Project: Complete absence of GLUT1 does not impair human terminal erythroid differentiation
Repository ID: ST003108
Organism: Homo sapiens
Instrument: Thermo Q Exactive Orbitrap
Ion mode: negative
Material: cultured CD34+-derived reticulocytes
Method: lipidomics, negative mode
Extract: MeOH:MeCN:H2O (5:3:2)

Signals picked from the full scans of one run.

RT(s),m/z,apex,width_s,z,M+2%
65,205.0647,1.7e4,5,-,-
65,378.1338,1.6e4,5,-,-
65,198.8508,1.6e4,3,-,-
65,487.0998,1.6e4,5,-,-
65,377.0854,1.5e4,3,-,-
65,249.0549,1.3e4,2,-,-
65,345.6513,1.3e4,2,-,-
65,428.0261,1.3e4,2,-,-
65,242.0052,1.3e4,23,-,-
65,198.0879,1.2e4,4,-,-
66,354.0613,1.2e5,8,1,-
66,211.0752,9.9e4,8,-,-
66,170.8323,5.1e4,12,-,-
66,181.8563,4.6e4,32,-,-
66,132.8666,3.5e4,16,-,-
66,168.8352,3.0e4,12,-,-
66,218.1030,2.9e4,11,-,-
66,188.1285,2.6e4,64,-,-
66,214.0482,2.5e4,6,-,-
66,401.0976,2.2e4,5,-,-
66,265.0497,2.0e4,8,-,-
66,193.0646,1.9e4,5,-,-
66,1177.1788,1.7e4,23,-,-
66,146.0812,1.6e4,23,-,-
66,219.1246,1.4e4,19,-,-
66,141.0214,1.3e4,4,-,-
66,876.1464,1.3e4,3,-,-
66,526.2227,8.5e4,3,1,-
66,607.0778,2.8e4,9,-,-
66,193.8541,2.7e4,16,-,-
66,242.0513,2.5e4,13,-,-
66,172.8293,2.4e4,10,-,-
66,190.8586,2.3e4,10,-,-
66,252.0739,2.0e4,7,-,-
66,335.0895,1.9e4,4,-,-
66,338.0430,1.7e4,7,-,-
66,663.1051,1.3e4,4,-,-
66,178.0614,1.2e4,3,-,-
67,164.0204,3.0e4,41,-,-
67,171.0054,2.1e4,8,-,-
67,236.7090,1.7e4,2,-,-
67,307.1550,1.6e4,2,-,-
67,223.0390,1.6e4,8,-,-
67,146.8623,1.5e4,2,-,-
67,260.1406,1.3e4,7,-,-
67,242.1395,1.2e4,21,-,-
67,241.1192,1.2e4,2,-,-
67,173.0922,1.2e4,5,-,-
67,269.1508,5.4e4,66,-,-
67,250.1195,2.2e4,23,-,-
67,207.1384,2.2e4,5,-,-
67,238.1559,1.5e4,16,-,-
67,168.9884,1.5e4,4,-,-
67,143.0814,1.3e4,21,-,-
67,348.2180,1.3e4,2,-,-
68,362.9698,7.1e4,3,-,-
68,196.0972,1.6e4,27,-,-
68,237.1241,1.5e4,21,-,-
68,166.9927,3.0e4,65,-,-
68,235.1336,2.5e4,6,-,-
68,195.0769,1.4e4,22,-,-
68,192.8549,1.3e4,6,-,-
69,266.9888,3.0e4,3,-,-
69,447.0911,2.2e4,2,-,-
69,237.8711,1.5e4,17,-,-
69,297.1709,1.9e4,3,-,-
69,976.4849,1.5e4,3,-,-
70,227.1649,6.0e4,28,-,-
70,669.4012,3.1e4,3,-,-
70,227.1075,1.9e4,3,-,-
70,245.1503,1.6e4,22,-,-
70,202.1078,1.6e4,24,-,-
70,213.1128,1.5e4,25,-,-
70,649.1425,1.4e4,3,-,-
70,158.0893,9.9e3,10,-,-
70,1227.3384,8.7e4,3,1,42
70,315.1128,2.0e4,3,-,-
70,238.8698,1.4e4,22,-,-
70,287.1510,1.2e4,12,-,-
70,327.1350,1.1e4,2,-,-
70,894.1573,1.1e4,7,-,-
71,239.1261,1.3e5,3,1,-
71,267.1140,5.9e4,3,-,-
71,569.1724,5.6e4,3,1,-
71,614.1731,5.0e4,3,1,-
71,373.2707,4.2e4,3,-,-
71,162.9389,2.8e4,21,-,-
71,695.1685,2.8e4,3,1,-
71,255.1004,2.6e4,3,-,-
71,334.0830,2.6e4,3,-,-
71,234.8720,1.3e4,7,-,-
71,173.0922,1.2e4,15,-,-
71,214.1081,1.2e4,15,-,-
71,333.0854,2.0e4,3,-,-
71,299.1351,1.7e4,3,-,-
71,711.1423,1.6e4,3,-,-
71,181.1226,1.3e4,8,-,-
71,166.0395,1.3e4,21,-,-
71,244.1552,1.3e4,18,-,-
71,308.1617,1.2e4,11,-,-
71,165.0183,1.2e4,4,-,-
71,128.0704,1.1e4,11,-,-
71,130.0861,1.1e4,15,-,-
71,216.1138,9.9e3,7,-,-
72,132.0442,1.3e4,17,-,-
72,227.1285,1.5e4,26,-,-
72,245.1183,1.3e4,2,-,-
72,273.1353,1.2e4,6,-,-
72,178.0614,1.2e4,4,-,-
73,232.1090,1.4e4,9,-,-
73,219.1750,1.1e5,4,1,-
73,255.1602,1.1e4,2,-,-
73,227.0926,7.8e3,3,-,-
73,132.9222,1.1e4,20,-,-
74,235.9687,1.6e4,8,-,-
74,141.0545,1.4e4,26,-,-
74,815.1789,1.2e4,6,-,-
74,194.0815,1.1e4,2,-,-
74,409.2232,2.3e4,2,-,-
74,225.1604,1.6e4,23,-,-
74,277.1447,1.5e4,3,-,-
74,179.1011,1.1e4,6,-,-
74,895.1551,1.0e4,4,-,-
75,187.1080,8.8e3,7,-,-
75,350.2338,3.6e4,3,-,-
75,969.1908,9.7e3,9,-,-
75,271.1916,9.2e3,4,-,-
75,320.0624,8.7e3,4,-,-
75,322.1771,7.8e3,2,-,-
75,275.1654,1.7e5,3,1,-
75,267.1140,1.0e5,3,1,-
75,345.1559,1.4e4,2,-,-
75,477.2131,1.3e4,14,-,-
75,261.1497,1.2e4,2,-,-
76,265.1808,1.2e4,4,-,-
76,247.1199,8.5e3,2,-,-
76,281.1759,2.0e4,5,-,-
76,162.0187,9.9e3,11,-,-
76,265.1558,9.5e3,5,-,-
77,309.1711,3.2e4,4,-,-
77,269.1314,2.0e4,2,-,-
77,610.3364,1.7e4,7,-,-
77,241.0719,1.4e4,6,-,-
77,237.9738,1.4e4,3,-,-
77,373.1422,4.6e4,3,-,-
77,222.0768,2.4e4,3,-,-
77,279.1602,1.7e4,2,-,-
77,745.1396,1.7e4,26,-,-
77,375.1393,1.0e4,2,-,-
78,785.1730,5.4e4,2,-,-
78,201.1490,1.0e4,12,-,-
78,242.1839,9.4e3,9,-,-
78,273.1351,9.0e3,4,-,-
78,253.1556,1.1e4,19,-,-
78,144.1019,1.0e4,2,-,-
78,182.1178,1.0e4,7,-,-
78,197.8515,7.9e3,3,-,-
79,166.0626,7.8e4,3,-,-
79,151.0390,3.6e4,4,-,-
79,174.9916,3.2e4,59,-,-
79,218.9987,1.3e4,14,-,-
79,234.8719,1.1e4,4,-,-
79,227.9895,9.8e3,11,-,-
79,243.1964,2.7e4,11,-,-
79,167.0704,2.3e4,5,-,-
79,211.1699,2.0e4,59,-,-
79,143.9903,1.9e4,21,-,-
79,245.1398,1.1e4,9,-,-
79,216.9917,1.0e4,18,-,-
79,175.1331,8.9e3,4,-,-
79,235.9609,8.8e3,9,-,-
79,201.0152,8.5e3,3,-,-
79,475.2007,3.0e4,2,-,-
79,257.1396,9.8e3,7,-,-
79,255.2188,8.4e3,9,-,-
80,448.3070,6.4e4,3,1,-
80,182.9205,2.5e4,23,-,-
80,251.1650,1.1e4,5,-,-
80,202.9390,1.0e4,13,-,-
80,193.0863,7.1e4,4,-,-
80,215.0510,1.2e4,4,-,-
80,267.1601,8.5e3,5,-,-
81,243.1600,5.1e4,4,-,-
81,271.1665,8.7e3,3,-,-
81,815.1789,8.6e3,3,-,-
81,182.9496,7.6e3,2,-,-
81,311.1866,1.4e5,2,1,-
81,291.1603,4.5e4,4,-,-
81,349.2022,4.0e4,2,-,-
81,267.1967,2.5e4,4,-,-
81,211.9188,1.0e4,7,-,-
81,207.1022,2.0e4,4,-,-
81,178.0866,1.1e4,5,-,-
81,811.5324,1.0e4,11,-,-
81,894.1569,9.8e3,4,-,-
81,310.1770,8.0e3,3,-,-
82,190.0989,1.5e5,3,1,-
82,394.9760,1.9e4,2,-,-
82,153.0910,1.5e4,19,-,-
82,177.0774,1.1e4,3,-,-
